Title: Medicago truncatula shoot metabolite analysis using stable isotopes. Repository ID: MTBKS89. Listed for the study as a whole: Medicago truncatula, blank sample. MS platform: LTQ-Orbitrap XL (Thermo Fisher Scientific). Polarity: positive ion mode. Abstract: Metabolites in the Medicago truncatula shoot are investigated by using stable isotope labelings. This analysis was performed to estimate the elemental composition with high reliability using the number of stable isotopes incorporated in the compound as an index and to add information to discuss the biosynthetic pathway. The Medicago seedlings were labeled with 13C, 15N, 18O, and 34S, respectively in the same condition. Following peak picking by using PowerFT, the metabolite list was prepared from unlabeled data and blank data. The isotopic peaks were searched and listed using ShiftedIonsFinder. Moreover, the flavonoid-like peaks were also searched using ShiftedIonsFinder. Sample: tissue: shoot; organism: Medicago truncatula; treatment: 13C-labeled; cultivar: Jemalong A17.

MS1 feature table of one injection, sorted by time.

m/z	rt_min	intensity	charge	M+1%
285.150	6.00	3.9e5	-	-
132.057	6.00	3.6e5	-	-
412.189	6.00	3.5e5	-	-
284.147	6.00	3.0e5	-	-
413.192	6.00	2.5e5	-	-
411.185	6.00	2.4e5	-	-
131.053	6.00	2.0e5	-	-
283.144	6.00	1.6e5	-	-
414.196	6.00	1.3e5	-	-
190.049	6.03	4.8e5	-	-
119.064	6.03	4.3e5	-	-
302.176	6.03	4.1e5	-	-
120.066	6.03	3.6e5	-	-
303.180	6.03	3.0e5	-	-
189.046	6.03	2.7e5	-	-
301.173	6.03	2.1e5	-	-
130.050	6.03	1.7e5	-	-
300.169	6.03	1.6e5	-	-
388.142	6.03	1.4e5	-	-
320.141	6.05	1.6e5	-	-
335.160	6.05	1.5e5	-	-
222.030	6.07	2.2e5	-	-
304.144	6.07	1.3e5	-	-
208.191	6.07	1.2e5	-	-
106.068	6.09	6.4e5	-	-
102.055	6.09	2.0e5	-	-
436.343	6.12	2.0e5	1	32
195.088	6.14	5.4e5	-	-
119.064	6.14	4.8e5	-	-
225.047	6.14	3.3e5	-	-
152.074	6.14	2.7e5	-	-
209.073	6.14	1.3e5	-	-
204.118	6.14	1.3e5	-	-
151.070	6.17	3.7e5	-	-
337.154	6.17	2.0e5	-	-
352.340	6.17	2.0e5	1	24
177.087	6.17	1.2e5	-	-
122.072	6.19	4.1e5	-	-
169.080	6.19	3.4e5	-	-
196.158	6.19	2.6e5	-	-
